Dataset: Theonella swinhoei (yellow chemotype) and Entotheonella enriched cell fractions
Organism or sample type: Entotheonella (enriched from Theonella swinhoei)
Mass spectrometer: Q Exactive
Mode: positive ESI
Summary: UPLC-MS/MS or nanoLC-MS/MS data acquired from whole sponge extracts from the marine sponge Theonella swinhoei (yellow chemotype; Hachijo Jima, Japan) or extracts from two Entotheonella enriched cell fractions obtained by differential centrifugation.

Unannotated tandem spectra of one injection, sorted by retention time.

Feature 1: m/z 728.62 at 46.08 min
[393.2972] 58
[338.3407] 3
[312.3260] 33
[233.1745] 7
[175.1332] 18
[168.0370] 9
[167.0339] 100
[157.1223] 6
[151.0289] 4

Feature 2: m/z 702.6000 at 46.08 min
[393.2973] 3
[359.0284] 3
[355.0695] 3
[313.3290] 24
[312.3258] 100
[299.0615] 2
[285.0096] 2
[175.1330] 2
[167.0340] 3
[150.0268] 3
[149.0234] 30

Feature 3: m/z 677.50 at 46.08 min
[393.2981] 14
[339.3450] 34
[338.3412] 100
[322.3183] 23
[321.3150] 64
[304.3076] 24
[303.3044] 69
[233.2265] 9
[233.1751] 13
[177.1638] 17
[175.1330] 29
[163.1480] 25
[157.1224] 13
[156.1385] 11
[153.1272] 10
[149.1326] 35
[149.0234] 23
[142.1226] 13

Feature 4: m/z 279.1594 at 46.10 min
[180.0026] 3
[179.0001] 49
[177.0048] 2
[160.9895] 24
[150.0267] 10
[149.0234] 100
[136.9532] 17
[118.9429] 27
[109.1015] 3
[109.0319] 3
[95.0860] 4
[90.9482] 3
[83.0862] 3
[81.0705] 4
[81.0009] 4
[71.0863] 4
[69.0706] 3
[57.0707] 14

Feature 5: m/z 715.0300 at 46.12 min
[713.5174] 100
[413.2665] 3
[376.3186] 4
[312.3260] 7
[233.1747] 6
[227.2005] 16
[177.0547] 2
[175.1330] 15
[167.0339] 4
[157.1224] 6
[150.0267] 3
[149.0234] 31

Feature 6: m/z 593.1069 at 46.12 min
[418.9950] 5
[357.1878] 5
[356.0703] 5
[355.0698] 28
[313.3293] 22
[312.3259] 100
[299.0616] 55
[286.0100] 9
[285.0095] 45
[268.9781] 5
[256.2634] 8
[239.0948] 13
[233.1749] 8
[225.0429] 10
[223.0634] 5
[175.1330] 23
[157.1224] 11
[149.0234] 7

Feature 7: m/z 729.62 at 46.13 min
[413.2648] 5
[394.3005] 17
[393.2974] 100
[338.3416] 3
[313.3286] 14
[312.3257] 76
[233.1747] 9
[175.1329] 17
[168.0378] 9
[167.0339] 84
[157.1226] 6
[151.0286] 7

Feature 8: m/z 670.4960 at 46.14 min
[413.2658] 14
[361.0261] 14
[360.3232] 12
[360.0284] 14
[359.0282] 23
[356.0705] 10
[355.0697] 22
[334.3078] 19
[312.3259] 31
[299.0617] 19
[285.0091] 21
[233.1747] 18
[227.2005] 61
[225.0427] 11
[175.1330] 45
[167.0340] 11
[157.1223] 19
[149.0234] 100

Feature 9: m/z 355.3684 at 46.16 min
[149.1326] 31
[135.1169] 44
[121.1015] 40
[114.0917] 29
[111.1172] 41
[109.1015] 43
[107.0859] 25
[100.0761] 26
[97.1017] 96
[97.0653] 23
[95.0861] 68
[93.0704] 23
[85.1018] 30
[83.0861] 100
[81.0705] 56
[71.0863] 50
[69.0706] 84
[57.0707] 57

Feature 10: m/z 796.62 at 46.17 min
[312.3251] 3
[283.2625] 11
[279.1584] 4
[256.2362] 8
[255.2315] 46
[228.2043] 13
[227.2005] 94
[200.1724] 4
[199.1693] 41
[175.1332] 3
[171.1379] 9
[167.0339] 100

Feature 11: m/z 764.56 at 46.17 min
[703.2806] 13
[473.2377] 12
[472.2337] 38
[429.2615] 38
[427.2433] 20
[413.2654] 11
[394.3006] 29
[393.2975] 100
[391.3361] 15
[376.3185] 36
[312.3260] 18
[307.2631] 10
[299.0614] 10
[233.1749] 21
[227.2005] 26
[184.0733] 12
[175.1330] 55
[167.0340] 67

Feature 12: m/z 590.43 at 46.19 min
[505.3333] 6
[441.2970] 30
[414.2693] 15
[413.2666] 33
[367.2688] 6
[313.3289] 18
[312.3259] 100
[301.1398] 10
[291.2176] 7
[285.0100] 6
[255.2316] 7
[253.1408] 13
[251.1849] 6
[233.1746] 35
[227.2001] 10
[176.1362] 10
[175.1330] 86
[171.1383] 6

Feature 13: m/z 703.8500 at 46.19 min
[367.3177] 2
[359.0286] 2
[355.0699] 3
[314.3324] 4
[313.3290] 26
[312.3258] 100
[299.0616] 3
[285.0094] 2
[175.1328] 2
[167.0339] 3
[150.0267] 3
[149.0234] 30

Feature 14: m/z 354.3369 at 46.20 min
[149.1325] 31
[135.1169] 41
[123.1171] 24
[121.1015] 36
[114.0917] 28
[111.1172] 47
[111.0808] 23
[109.1016] 41
[100.0762] 27
[97.1017] 96
[95.0861] 66
[85.1018] 31
[83.0862] 100
[81.0705] 55
[71.0863] 46
[69.0707] 83
[67.0550] 22
[57.0707] 57

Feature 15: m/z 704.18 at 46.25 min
[393.2976] 3
[314.3327] 4
[313.3291] 27
[312.3258] 100
[175.1333] 2
[167.0339] 3
[150.0269] 3
[149.0234] 29

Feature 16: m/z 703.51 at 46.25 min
[393.2971] 2
[359.0287] 2
[355.0695] 2
[314.3317] 3
[313.3290] 26
[312.3258] 100
[285.0093] 2
[167.0339] 3
[150.0267] 3
[149.0234] 28

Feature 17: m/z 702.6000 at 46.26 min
[393.2971] 2
[313.3289] 23
[312.3258] 100
[167.0340] 3
[150.0267] 2
[149.0234] 27

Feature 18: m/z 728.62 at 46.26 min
[563.3739] 2
[415.2718] 5
[414.2693] 3
[413.2647] 6
[393.2969] 76
[338.3403] 2
[312.3257] 98
[291.2178] 2
[233.1746] 8
[227.2006] 3
[175.1330] 20
[168.0372] 9
[167.0339] 100
[157.1227] 7
[151.0285] 3

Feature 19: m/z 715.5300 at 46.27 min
[715.5250] 19
[713.5170] 100
[413.2678] 7
[376.3197] 6
[363.2885] 3
[313.3297] 6
[312.3259] 23
[291.2168] 4
[233.1747] 12
[228.2040] 4
[227.2004] 37
[177.0544] 6
[175.1329] 29
[167.0336] 10
[159.1376] 3
[157.1224] 12
[150.0267] 8
[149.0234] 87

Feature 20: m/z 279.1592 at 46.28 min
[180.0025] 3
[179.0002] 44
[177.0048] 2
[160.9895] 22
[150.0267] 10
[149.0234] 100
[136.9532] 16
[118.9429] 24
[109.1016] 3
[109.0319] 4
[95.0861] 4
[90.9483] 3
[83.0862] 3
[81.0705] 4
[81.0009] 4
[71.0863] 3
[69.0707] 3
[57.0707] 15

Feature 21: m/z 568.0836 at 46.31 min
[551.5143] 7
[481.8158] 7
[426.8274] 13
[425.8282] 17
[422.8037] 6
[407.8155] 7
[313.3284] 7
[312.3258] 28
[284.2948] 6
[257.2470] 8
[233.1751] 10
[228.2039] 13
[227.2005] 100
[224.2371] 8
[175.1329] 34
[157.1223] 20
[149.0234] 27
[133.0861] 8

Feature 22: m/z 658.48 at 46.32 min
[621.4176] 22
[563.3764] 25
[505.3331] 24
[447.2914] 25
[414.2682] 18
[413.2656] 46
[389.2502] 20
[360.3214] 17
[338.3411] 28
[321.3147] 16
[320.2556] 27
[313.3286] 25
[312.3258] 87
[307.2628] 16
[291.2162] 20
[233.1745] 100
[228.2039] 35
[227.2003] 96

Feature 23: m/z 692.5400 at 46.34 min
[413.2665] 4
[312.3258] 2
[255.2318] 8
[228.2039] 18
[227.2006] 100
[199.1694] 7
[175.1331] 4
[157.0862] 3
[149.0235] 14

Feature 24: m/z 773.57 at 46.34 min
[415.2717] 9
[414.2691] 41
[413.2661] 100
[385.2451] 25
[383.2039] 17
[359.0285] 21
[355.0696] 23
[343.1917] 6
[312.3255] 16
[302.1442] 8
[301.1408] 32
[299.0616] 20
[285.0095] 19
[273.1198] 7
[233.1748] 13
[184.0734] 10
[175.1330] 34
[167.0340] 6

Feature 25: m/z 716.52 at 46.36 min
[714.5211] 13
[326.3420] 4
[313.3291] 16
[312.3259] 100
[310.3106] 3
[291.2678] 3
[273.2580] 2
[265.2164] 2
[233.1746] 6
[227.2006] 6

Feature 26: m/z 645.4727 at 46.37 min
[413.2665] 8
[338.3417] 7
[335.3113] 20
[334.3077] 100
[324.0990] 7
[323.0930] 8
[313.3296] 15
[312.3257] 65
[310.3097] 9
[309.2023] 14
[253.1410] 9
[233.1745] 33
[211.9766] 20
[193.9657] 13
[175.1330] 80
[157.1224] 33
[150.0267] 7
[149.0234] 94

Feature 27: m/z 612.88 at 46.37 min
[437.1050] 37
[355.0695] 43
[351.0889] 33
[344.9902] 55
[342.9905] 63
[341.9930] 59
[324.9794] 35
[319.0110] 67
[317.0113] 45
[316.0134] 41
[307.0993] 45
[306.1021] 32
[300.0616] 31
[299.0614] 100
[263.0576] 33
[227.2005] 31
[223.0636] 27
[149.0234] 64

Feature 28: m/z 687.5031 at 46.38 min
[413.2663] 19
[393.2976] 25
[361.0263] 22
[360.0290] 24
[359.0284] 47
[356.0693] 16
[355.0694] 28
[314.3323] 18
[313.3287] 38
[312.3258] 100
[299.0609] 22
[291.2164] 18
[285.0097] 26
[263.2369] 23
[245.2264] 20
[233.1746] 95
[225.0426] 17
[223.0633] 14

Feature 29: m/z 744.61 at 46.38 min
[413.2660] 30
[361.0262] 26
[360.0287] 30
[359.0281] 54
[355.0696] 26
[344.9749] 21
[319.2991] 33
[312.3258] 45
[301.0591] 39
[300.0621] 51
[299.0616] 100
[285.0087] 33
[239.0945] 20
[225.0425] 20
[175.1330] 50
[167.0556] 29
[167.0339] 88
[157.1223] 23

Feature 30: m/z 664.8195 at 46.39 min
[413.2647] 4
[393.2963] 13
[383.8842] 5
[359.0281] 30
[319.2990] 5
[313.3287] 21
[312.3257] 100
[299.0613] 5
[285.0098] 6
[233.1748] 16
[227.2002] 36
[225.0424] 5
[175.1330] 45
[174.9924] 7
[167.0339] 9
[157.1225] 18
[150.0267] 5
[149.0234] 79

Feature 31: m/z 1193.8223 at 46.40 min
[415.2719] 2
[414.2691] 24
[413.2659] 100
[302.1441] 8
[301.1407] 43
[189.0158] 13
[171.0052] 10
[167.0338] 3
[150.0267] 7
[149.0233] 24

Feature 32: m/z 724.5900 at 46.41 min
[415.2713] 3
[414.2696] 29
[413.2661] 100
[335.2560] 2
[312.3257] 7
[302.1434] 5
[301.1409] 27
[233.1741] 2
[227.2007] 4
[189.0159] 5
[175.1331] 8
[171.0056] 3
[157.1223] 3

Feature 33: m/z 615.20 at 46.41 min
[437.1038] 32
[351.0901] 26
[346.9850] 34
[344.9905] 68
[342.9906] 67
[341.9924] 61
[326.9792] 27
[324.9802] 26
[321.0060] 36
[319.0113] 75
[317.0103] 40
[307.0998] 43
[301.0591] 27
[300.0620] 48
[299.0615] 60
[263.0575] 45
[175.1330] 39
[149.0234] 100

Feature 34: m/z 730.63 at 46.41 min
[413.2662] 7
[394.2994] 8
[393.2973] 34
[338.3411] 3
[313.3292] 21
[312.3260] 100
[301.1426] 2
[233.1752] 4
[179.1064] 2
[175.1328] 19
[168.0377] 12
[167.0340] 83
[157.1224] 6
[151.0284] 12

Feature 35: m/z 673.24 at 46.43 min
[413.2663] 15
[393.2976] 27
[357.0670] 15
[356.0707] 19
[355.0693] 28
[338.3415] 93
[334.3083] 21
[321.3148] 59
[313.3290] 31
[312.3259] 91
[303.3047] 49
[299.0613] 26
[285.0097] 20
[284.2948] 24
[259.2423] 16
[233.1747] 66
[228.2037] 18
[227.2004] 100

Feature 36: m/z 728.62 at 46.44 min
[726.3613] 2
[414.2666] 5
[393.2982] 21
[338.3407] 5
[312.3256] 71
[233.1740] 4
[175.1332] 14
[168.0373] 10
[167.0339] 100
[157.1227] 6
[151.0285] 3

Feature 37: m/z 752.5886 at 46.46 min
[255.2312] 3
[228.2039] 16
[227.2005] 100
[199.1699] 2
[149.0234] 6
[117.0914] 3
[115.0759] 2
[87.0447] 3
[59.0500] 23
[57.0707] 2
[57.0343] 4

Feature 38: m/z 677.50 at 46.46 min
[393.2979] 24
[339.3443] 12
[338.3411] 32
[321.3141] 19
[312.3264] 27
[303.3036] 20
[288.2888] 17
[259.2427] 10
[233.1742] 24
[227.2005] 9
[177.1638] 13
[175.1329] 57
[167.0338] 11
[163.1481] 8
[157.1224] 25
[150.0270] 8
[149.1325] 14
[149.0234] 100

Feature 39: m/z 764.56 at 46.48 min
[429.2616] 3
[413.2675] 3
[395.3051] 4
[394.3007] 30
[393.2973] 100
[376.3185] 24
[375.1994] 2
[312.3262] 5
[299.0604] 3
[281.1718] 4
[233.1745] 6
[227.2006] 6
[175.1330] 14
[167.0340] 20

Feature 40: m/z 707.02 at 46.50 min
[413.2661] 2
[314.3321] 5
[313.3289] 10
[312.3257] 8
[255.2316] 10
[228.2039] 6
[227.2004] 100
[199.1692] 9
[175.1329] 3
[150.0267] 2
[149.0233] 10

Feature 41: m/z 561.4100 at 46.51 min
[413.2660] 81
[369.1505] 4
[368.1442] 13
[367.1364] 6
[312.3259] 10
[301.1407] 22
[299.0609] 4
[233.1742] 5
[228.2038] 17
[227.2004] 100
[175.1331] 20
[173.0784] 16
[171.0991] 12
[157.1223] 13
[150.0266] 6
[149.0234] 35
[133.0859] 4
[117.0913] 37

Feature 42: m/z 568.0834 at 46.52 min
[481.8150] 12
[443.8377] 9
[426.8275] 14
[425.8275] 31
[413.2653] 7
[407.8171] 13
[313.3290] 10
[312.3258] 41
[257.2477] 10
[233.1745] 14
[228.2042] 12
[227.2004] 100
[211.9761] 12
[175.1329] 40
[167.0334] 7
[157.1223] 23
[149.0233] 59
[133.0859] 10

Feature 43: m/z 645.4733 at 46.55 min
[413.2664] 16
[360.3236] 5
[338.3416] 11
[335.3110] 12
[334.3081] 52
[321.3151] 5
[313.3276] 12
[312.3262] 35
[309.2012] 17
[253.1412] 9
[233.1743] 31
[227.2005] 88
[211.9765] 11
[176.1362] 11
[175.1330] 100
[159.1384] 10
[157.1225] 46
[149.0234] 75

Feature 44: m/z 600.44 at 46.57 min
[563.3779] 16
[505.3342] 15
[447.2919] 17
[414.2687] 14
[413.2663] 38
[390.1694] 9
[389.2488] 12
[389.1614] 15
[358.1952] 9
[313.3293] 32
[312.3258] 100
[301.1408] 9
[291.2166] 8
[233.1746] 38
[227.2005] 8
[195.0839] 11
[176.1362] 11
[175.1330] 83

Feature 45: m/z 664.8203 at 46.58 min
[621.4166] 4
[393.2972] 7
[359.0280] 19
[312.3256] 14
[299.0608] 3
[285.0094] 3
[239.1054] 3
[233.1744] 11
[228.2041] 15
[227.2005] 100
[225.0427] 4
[176.1362] 3
[175.1330] 32
[174.9922] 8
[167.0555] 3
[159.1378] 3
[157.1223] 14
[149.0233] 20

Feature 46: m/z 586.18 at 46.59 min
[413.2650] 15
[391.1626] 11
[390.1656] 25
[389.1601] 42
[358.1952] 7
[313.3294] 12
[312.3254] 13
[301.1400] 6
[233.1744] 11
[228.2039] 19
[227.2004] 100
[196.0891] 8
[195.0839] 44
[193.0683] 7
[175.1329] 46
[157.1223] 19
[149.0234] 27
[133.0860] 6

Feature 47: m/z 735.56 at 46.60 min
[283.2630] 7
[256.2352] 2
[255.2316] 12
[228.2038] 16
[227.2005] 100
[199.1692] 11
[175.1329] 3
[171.1379] 5

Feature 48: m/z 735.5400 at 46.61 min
[283.2629] 7
[256.2351] 2
[255.2317] 13
[228.2037] 16
[227.2005] 100
[199.1693] 11
[175.1329] 3
[171.1380] 5

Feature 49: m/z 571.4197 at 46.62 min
[569.3124] 12
[551.5157] 9
[422.8038] 9
[414.2677] 11
[413.2659] 80
[367.2688] 8
[312.3259] 12
[301.1408] 19
[291.2149] 8
[285.2759] 8
[257.2471] 27
[233.1745] 44
[228.2041] 13
[227.2003] 67
[182.1902] 24
[176.1361] 8
[175.1329] 100
[159.1378] 9

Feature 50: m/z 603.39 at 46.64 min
[240.1098] 17
[239.1066] 100
[227.2005] 12
[175.1330] 4
[149.0235] 2

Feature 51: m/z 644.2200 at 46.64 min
[563.3766] 10
[414.2701] 9
[413.2669] 26
[360.3228] 12
[334.3083] 13
[312.3264] 30
[307.2625] 10
[264.0644] 9
[255.2321] 9
[253.1404] 11
[233.1747] 39
[211.9768] 19
[193.9662] 12
[176.1364] 11
[175.1329] 100
[157.1224] 50
[149.0233] 88
[133.0862] 11

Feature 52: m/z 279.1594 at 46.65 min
[180.0027] 3
[179.0002] 43
[177.0051] 2
[160.9895] 21
[150.0267] 10
[149.0234] 100
[136.9532] 15
[118.9429] 24
[109.1016] 2
[109.0320] 3
[95.0860] 3
[90.9483] 3
[83.0862] 2
[81.0705] 3
[81.0009] 3
[71.0863] 4
[69.0706] 3
[57.0708] 13

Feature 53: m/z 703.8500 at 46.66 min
[359.0288] 3
[355.0699] 3
[314.3323] 3
[313.3289] 25
[312.3258] 100
[299.0617] 3
[285.0091] 3
[175.1331] 2
[167.0338] 4
[150.0268] 3
[149.0234] 33

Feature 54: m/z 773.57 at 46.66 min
[415.2733] 8
[414.2695] 36
[413.2662] 100
[383.2036] 12
[359.0282] 21
[355.0698] 26
[307.2623] 5
[302.1441] 6
[301.1410] 26
[299.0619] 19
[285.0096] 16
[233.1745] 10
[225.0428] 7
[223.0637] 6
[189.0164] 6
[184.0734] 11
[175.1330] 26
[167.0341] 5

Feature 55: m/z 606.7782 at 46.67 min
[430.2357] 10
[429.2328] 28
[338.3409] 10
[321.3145] 6
[312.3258] 30
[303.3042] 7
[241.1122] 10
[240.1100] 61
[239.1068] 100
[233.1748] 11
[228.2038] 8
[227.2006] 48
[175.1329] 28
[157.1225] 14
[149.1328] 4
[149.0236] 10
[135.1168] 5
[133.0862] 7

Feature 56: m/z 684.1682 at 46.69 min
[521.3038] 15
[520.3000] 37
[414.2688] 32
[413.2661] 100
[360.0291] 15
[359.0283] 56
[355.0675] 14
[313.3289] 26
[312.3256] 83
[301.1408] 32
[299.0618] 16
[285.0090] 18
[233.1741] 19
[225.0423] 15
[175.1330] 62
[167.0340] 11
[157.1223] 25
[149.0234] 98

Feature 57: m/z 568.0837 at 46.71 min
[563.3757] 7
[481.8172] 11
[426.8266] 11
[425.8270] 24
[422.8016] 9
[413.2672] 9
[408.8172] 8
[407.8174] 15
[312.3260] 12
[284.2945] 8
[257.2475] 34
[233.1751] 17
[228.2043] 14
[227.2005] 100
[175.1330] 45
[157.1224] 24
[149.0234] 27
[133.0859] 10

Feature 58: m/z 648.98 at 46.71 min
[313.3293] 10
[312.3258] 49
[233.1746] 3
[228.2038] 19
[227.2004] 100
[175.1329] 9
[157.1223] 4
[149.0234] 4

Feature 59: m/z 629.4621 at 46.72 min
[565.2293] 7
[564.2323] 7
[413.2661] 27
[360.3236] 8
[359.0278] 10
[357.0674] 7
[356.0701] 11
[355.0697] 25
[299.0613] 13
[291.2159] 6
[285.0094] 17
[233.1747] 26
[228.2039] 19
[227.2005] 100
[225.0428] 6
[223.0635] 10
[176.1364] 5
[175.1329] 55

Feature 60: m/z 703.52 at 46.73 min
[393.2971] 2
[360.0283] 3
[359.0283] 8
[356.0703] 3
[355.0696] 8
[314.3323] 3
[313.3290] 26
[312.3259] 100
[299.0616] 6
[285.0094] 7
[233.1748] 2
[227.2005] 2
[225.0427] 2
[223.0636] 3
[175.1330] 6
[167.0340] 4
[150.0267] 4
[149.0234] 40

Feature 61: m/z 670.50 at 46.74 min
[670.4952] 80
[522.3054] 12
[521.3038] 40
[520.3005] 78
[413.2657] 15
[361.0255] 13
[360.0288] 17
[359.0284] 28
[355.0698] 27
[299.0616] 23
[285.0094] 28
[233.1746] 18
[227.2005] 53
[175.1329] 45
[167.0341] 12
[157.1223] 17
[149.0233] 100
[148.0249] 54

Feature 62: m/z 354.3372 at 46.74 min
[149.1326] 25
[135.1169] 33
[123.1171] 29
[121.1014] 34
[111.1172] 46
[109.1015] 47
[107.0859] 20
[97.1017] 96
[95.0861] 80
[93.0704] 18
[85.1018] 29
[83.0861] 100
[81.0705] 70
[71.0863] 55
[69.0706] 93
[67.0550] 26
[57.0707] 57
[55.0551] 25

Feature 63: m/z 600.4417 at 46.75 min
[563.3770] 8
[505.3355] 9
[447.2927] 11
[414.2686] 5
[413.2657] 18
[389.2510] 9
[313.3297] 4
[312.3257] 8
[301.1403] 5
[291.2160] 4
[255.2302] 4
[251.1850] 3
[239.1066] 100
[233.1746] 22
[227.2006] 4
[195.0839] 3
[176.1365] 5
[175.1329] 47

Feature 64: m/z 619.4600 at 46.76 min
[390.1670] 3
[312.3260] 4
[296.1742] 4
[295.1690] 10
[281.1528] 7
[250.2524] 2
[240.1099] 16
[239.1065] 100
[233.1746] 4
[211.1122] 3
[175.1329] 13
[157.1223] 6
[149.0234] 5
[135.0806] 9
[134.0730] 2

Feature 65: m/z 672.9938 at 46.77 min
[670.4955] 37
[621.4181] 7
[413.2663] 13
[393.2986] 27
[359.0285] 7
[357.0674] 12
[356.0701] 13
[355.0698] 14
[338.3414] 76
[334.3083] 8
[321.3150] 40
[303.3045] 34
[299.0614] 10
[285.0096] 11
[259.2421] 9
[233.1747] 27
[228.2039] 17
[227.2005] 100

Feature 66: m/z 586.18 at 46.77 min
[563.3763] 3
[413.2659] 11
[389.1607] 4
[312.3271] 3
[285.2780] 5
[264.0647] 3
[257.2477] 7
[233.1745] 12
[228.2040] 20
[227.2006] 100
[199.1693] 3
[195.0840] 6
[176.1360] 4
[175.1330] 39
[159.1380] 3
[157.1224] 19
[149.0234] 17
[133.0861] 5

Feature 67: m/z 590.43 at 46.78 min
[441.2975] 16
[414.2702] 15
[413.2654] 40
[312.3264] 22
[309.2282] 5
[264.0648] 5
[233.1738] 28
[227.1998] 15
[176.1362] 11
[175.1329] 100
[174.0721] 4
[173.1171] 4
[159.1378] 9
[157.1223] 61
[149.1324] 9
[149.0233] 37
[135.1170] 4
[133.0859] 28

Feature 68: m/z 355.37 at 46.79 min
[338.3414] 45
[321.3149] 33
[303.3041] 40
[149.1325] 37
[135.1169] 47
[128.1072] 22
[125.0963] 22
[123.1170] 32
[121.1014] 40
[114.0917] 25
[111.1172] 58
[109.1015] 54
[100.0761] 24
[97.1017] 100
[95.0860] 73
[85.1017] 28
[83.0861] 93
[81.0705] 58

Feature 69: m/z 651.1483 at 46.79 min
[413.2656] 3
[383.8868] 3
[338.3425] 3
[314.3316] 3
[313.3289] 27
[312.3256] 100
[291.2159] 5
[285.0078] 4
[233.1746] 17
[229.2066] 13
[228.2038] 60
[227.2003] 77
[176.1363] 5
[175.1328] 47
[159.1378] 4
[157.1223] 22
[149.0233] 15
[148.0249] 9

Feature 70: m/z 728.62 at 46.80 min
[726.3663] 6
[535.2850] 3
[534.2803] 5
[413.2678] 4
[393.2971] 49
[359.2001] 4
[359.0276] 3
[358.1952] 17
[313.2739] 3
[312.3249] 13
[307.2635] 3
[233.1746] 9
[227.2009] 4
[175.1329] 22
[168.0370] 9
[167.0338] 100
[157.1221] 9
[151.0286] 5

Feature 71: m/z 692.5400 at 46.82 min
[413.2660] 6
[255.2316] 5
[228.2038] 18
[227.2005] 100
[199.1693] 4
[175.1330] 4
[157.0859] 3
[149.0233] 11

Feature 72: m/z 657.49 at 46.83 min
[621.4156] 17
[563.3782] 17
[562.4792] 6
[505.3358] 15
[447.2926] 16
[413.2655] 13
[389.2498] 12
[367.2676] 6
[291.2167] 7
[233.1745] 38
[228.2041] 11
[227.2004] 77
[176.1363] 10
[175.1329] 100
[173.1327] 6
[159.1381] 8
[157.1224] 39
[149.0234] 16

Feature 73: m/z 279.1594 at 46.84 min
[219.0474] 2
[179.0000] 38
[160.9894] 19
[150.0266] 9
[149.0233] 100
[136.9532] 14
[118.9428] 21
[109.1015] 3
[109.0319] 3
[97.1017] 3
[95.0860] 4
[90.9482] 3
[83.0861] 3
[81.0705] 4
[81.0008] 3
[71.0863] 4
[69.0706] 4
[57.0707] 14

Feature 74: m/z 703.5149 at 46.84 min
[367.3175] 4
[361.0265] 4
[360.0287] 5
[359.0283] 13
[356.0706] 5
[355.0696] 13
[313.3290] 26
[312.3258] 100
[299.0616] 10
[285.0095] 11
[227.2005] 4
[225.0423] 4
[223.0636] 5
[175.1330] 11
[167.0340] 5
[157.1223] 5
[150.0267] 5
[149.0234] 49
